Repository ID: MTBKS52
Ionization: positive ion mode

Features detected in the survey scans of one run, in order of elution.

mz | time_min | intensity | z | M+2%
112.955 | 6.17 | 1.5e1 | - | -
111.519 | 6.17 | 1.0e1 | - | -
115.967 | 6.18 | 1.9e1 | - | -
139.986 | 6.18 | 1.4e1 | - | -
143.963 | 6.18 | 1.0e1 | - | -
141.961 | 6.23 | 5.3e1 | - | -
145.928 | 6.23 | 1.5e1 | - | -
169.977 | 6.23 | 1.4e1 | - | -
115.962 | 6.24 | 1.5e1 | - | -
557.166 | 6.26 | 4.7e1 | - | -
137.986 | 6.27 | 7.1e0 | - | -
199.993 | 6.27 | 6.4e0 | - | -
158.004 | 6.28 | 3.6e1 | - | -
171.993 | 6.30 | 1.3e1 | - | -
287.054 | 6.30 | 1.1e1 | - | -
112.964 | 6.31 | 1.6e1 | - | -
430.124 | 6.32 | 4.0e1 | - | -
197.163 | 6.32 | 9.1e0 | - | -
141.960 | 6.33 | 4.4e1 | - | -
102.017 | 6.33 | 1.6e1 | - | -
114.970 | 6.33 | 1.2e1 | - | -
161.131 | 6.33 | 1.0e1 | - | -
481.306 | 6.33 | 5.5e1 | - | -
433.136 | 6.33 | 6.8e0 | - | -
143.960 | 6.35 | 1.2e1 | - | -
102.094 | 6.36 | 1.1e1 | - | -
612.151 | 6.36 | 8.1e0 | - | -
176.980 | 6.37 | 9.1e0 | - | -
475.122 | 6.37 | 9.1e0 | - | -
117.934 | 6.38 | 8.1e0 | - | -
670.166 | 6.38 | 8.1e0 | - | -
115.965 | 6.38 | 1.8e1 | - | -
439.105 | 6.38 | 6.1e0 | - | -
145.929 | 6.39 | 1.5e1 | - | -
281.225 | 6.40 | 2.9e1 | - | -
100.510 | 6.40 | 1.7e1 | - | -
100.008 | 6.40 | 6.1e0 | - | -
824.285 | 6.41 | 3.0e1 | - | -
556.154 | 6.41 | 2.8e1 | - | -
102.011 | 6.41 | 1.3e1 | - | -
874.185 | 6.42 | 3.2e1 | - | -
417.075 | 6.42 | 1.3e1 | - | -
765.242 | 6.42 | 1.0e1 | - | -
184.977 | 6.42 | 8.1e0 | - | -
656.107 | 6.42 | 7.1e0 | - | -
637.220 | 6.42 | 6.1e0 | - | -
547.285 | 6.43 | 4.4e1 | - | -
130.005 | 6.44 | 1.3e1 | - | -
143.039 | 6.44 | 8.1e0 | - | -
102.086 | 6.45 | 8.1e0 | - | -
419.092 | 6.48 | 3.7e1 | - | -
116.973 | 6.48 | 6.1e0 | - | -
154.992 | 6.49 | 1.8e1 | - | -
112.959 | 6.50 | 1.5e1 | - | -
115.959 | 6.50 | 1.2e1 | - | -
111.520 | 6.50 | 1.0e1 | - | -
1461.528 | 6.53 | 6.6e0 | - | -
145.931 | 6.55 | 1.4e1 | - | -
110.018 | 6.57 | 2.3e1 | - | -
111.983 | 6.58 | 2.1e1 | - | -
102.092 | 6.59 | 1.6e1 | - | -
149.949 | 6.60 | 7.1e0 | - | -
800.273 | 6.61 | 1.2e1 | - | -
130.005 | 6.62 | 1.6e1 | - | -
567.312 | 6.62 | 1.4e1 | 1 | -
114.970 | 6.62 | 1.3e1 | - | -
301.250 | 6.62 | 1.3e1 | - | -
549.300 | 6.63 | 2.8e1 | 1 | -
115.968 | 6.63 | 1.7e1 | - | -
154.992 | 6.64 | 2.2e1 | - | -
130.009 | 6.65 | 1.7e1 | - | -
117.955 | 6.69 | 9.1e0 | - | -
141.004 | 6.69 | 6.9e0 | - | -
169.979 | 6.71 | 1.7e1 | - | -
182.965 | 6.71 | 1.3e1 | - | -
128.949 | 6.73 | 4.9e1 | - | -
112.954 | 6.74 | 1.4e1 | - | -
143.956 | 6.74 | 1.2e1 | - | -
117.961 | 6.75 | 1.1e1 | - | -
111.984 | 6.77 | 2.3e1 | - | -
111.517 | 6.78 | 9.1e0 | - | -
186.954 | 6.80 | 4.6e1 | - | -
102.013 | 6.81 | 1.6e1 | - | -
102.091 | 6.82 | 1.3e1 | - | -
184.985 | 6.82 | 8.1e0 | - | -
186.958 | 6.82 | 4.2e1 | - | -
140.994 | 6.82 | 8.1e0 | - | -
158.000 | 6.83 | 3.4e1 | - | -
149.020 | 6.83 | 7.1e0 | - | -
169.982 | 6.86 | 1.9e1 | - | -
111.982 | 6.87 | 2.7e1 | - | -
156.967 | 6.87 | 1.3e1 | - | -
100.012 | 6.87 | 6.9e0 | - | -
115.964 | 6.88 | 1.9e1 | - | -
102.096 | 6.88 | 1.1e1 | - | -
139.024 | 6.89 | 6.1e0 | - | -
141.957 | 6.90 | 5.5e1 | - | -
114.972 | 6.90 | 1.1e1 | - | -
186.954 | 6.91 | 4.5e1 | - | -
169.979 | 6.92 | 1.4e1 | - | -
110.017 | 6.93 | 2.2e1 | - | -
102.090 | 6.93 | 8.1e0 | - | -
143.959 | 6.98 | 1.1e1 | - | -
112.016 | 6.99 | 3.3e1 | - | -
600.299 | 6.99 | 1.4e1 | - | -
128.955 | 7.00 | 5.5e1 | - | -
599.310 | 7.01 | 3.1e1 | - | -
171.994 | 7.01 | 1.4e1 | - | -
149.956 | 7.02 | 1.1e1 | - | -
117.960 | 7.02 | 7.1e0 | - | -
100.508 | 7.03 | 2.0e1 | - | -
497.142 | 7.04 | 3.2e1 | - | -
112.517 | 7.04 | 8.1e0 | - | -
112.014 | 7.04 | 3.2e1 | - | -
111.520 | 7.04 | 1.4e1 | - | -
102.012 | 7.08 | 1.4e1 | - | -
112.953 | 7.08 | 1.4e1 | - | -
430.017 | 7.08 | 8.4e0 | - | -
115.962 | 7.10 | 1.7e1 | - | -
130.006 | 7.11 | 1.8e1 | - | -
241.879 | 7.12 | 1.2e1 | - | -
111.515 | 7.12 | 8.1e0 | - | -
258.892 | 7.12 | 6.5e0 | - | -
182.980 | 7.13 | 1.7e1 | - | -
139.992 | 7.13 | 1.2e1 | - | -
142.961 | 7.13 | 6.1e0 | - | -
140.994 | 7.14 | 9.5e0 | - | -
149.134 | 7.16 | 4.4e1 | - | -
177.129 | 7.16 | 3.1e1 | - | -
387.149 | 7.16 | 1.7e1 | - | -
335.180 | 7.16 | 6.1e0 | - | -
149.130 | 7.17 | 4.4e1 | - | -
352.227 | 7.17 | 4.1e1 | - | -
257.191 | 7.17 | 3.5e1 | - | -
346.253 | 7.17 | 1.9e1 | - | -
311.228 | 7.17 | 1.7e1 | - | -
114.977 | 7.17 | 1.2e1 | - | -
171.108 | 7.17 | 8.1e0 | - | -
360.276 | 7.18 | 4.2e1 | - | -
213.153 | 7.18 | 2.4e1 | - | -
196.143 | 7.18 | 1.9e1 | - | -
386.151 | 7.18 | 1.2e1 | - | -
366.140 | 7.18 | 8.1e0 | - | -
201.011 | 7.18 | 6.3e0 | - | -
182.973 | 7.19 | 1.9e1 | - | -
111.986 | 7.20 | 2.3e1 | - | -
111.519 | 7.20 | 1.0e1 | - | -
281.087 | 7.20 | 8.1e0 | - | -
557.162 | 7.21 | 2.4e1 | - | -
143.952 | 7.22 | 1.0e1 | - | -
113.016 | 7.22 | 1.0e1 | - | -
497.145 | 7.23 | 2.8e1 | - | -
102.017 | 7.24 | 1.3e1 | - | -
159.970 | 7.25 | 1.6e1 | - | -
145.930 | 7.26 | 1.5e1 | - | -
661.277 | 7.26 | 1.2e1 | - | -
114.967 | 7.26 | 1.0e1 | - | -
241.880 | 7.27 | 1.2e1 | - | -
142.962 | 7.27 | 8.1e0 | - | -
149.943 | 7.28 | 6.1e0 | - | -
331.082 | 7.29 | 1.7e1 | - | -
126.955 | 7.29 | 8.1e0 | - | -
116.970 | 7.29 | 6.1e0 | - | -
528.154 | 7.30 | 3.9e1 | - | -
110.020 | 7.31 | 2.7e1 | - | -
111.985 | 7.31 | 2.2e1 | - | -
111.520 | 7.31 | 1.1e1 | - | -
112.016 | 7.33 | 3.0e1 | - | -
169.978 | 7.34 | 1.9e1 | - | -
112.956 | 7.34 | 1.2e1 | - | -
529.153 | 7.35 | 9.6e0 | - | -
130.009 | 7.36 | 1.6e1 | - | -
169.969 | 7.36 | 1.5e1 | - | -
112.016 | 7.37 | 3.5e1 | - | -
117.972 | 7.37 | 7.1e0 | - | -
154.995 | 7.37 | 1.5e1 | - | -
143.958 | 7.37 | 1.4e1 | - | -
226.176 | 7.39 | 1.4e1 | - | -
467.283 | 7.39 | 7.0e0 | - | -
127.040 | 7.40 | 6.1e0 | - | -
159.965 | 7.41 | 1.5e1 | - | -
396.218 | 7.42 | 1.8e1 | - | -
112.961 | 7.42 | 1.7e1 | - | -
158.003 | 7.42 | 3.2e1 | - | -
182.992 | 7.46 | 1.2e1 | - | -
111.981 | 7.47 | 2.1e1 | - | -
154.996 | 7.48 | 1.7e1 | - | -
171.990 | 7.49 | 1.2e1 | - | -
283.066 | 7.50 | 9.0e0 | - | -
138.973 | 7.50 | 6.9e0 | - | -
145.930 | 7.51 | 1.5e1 | - | -
241.883 | 7.51 | 1.3e1 | - | -
112.518 | 7.51 | 7.3e0 | - | -
147.115 | 7.53 | 2.2e1 | - | -
238.058 | 7.53 | 1.7e1 | - | -
102.020 | 7.53 | 1.2e1 | - | -
159.966 | 7.53 | 1.0e1 | - | -
238.064 | 7.53 | 1.4e1 | - | -
165.129 | 7.54 | 2.6e1 | - | -
102.091 | 7.54 | 1.1e1 | - | -
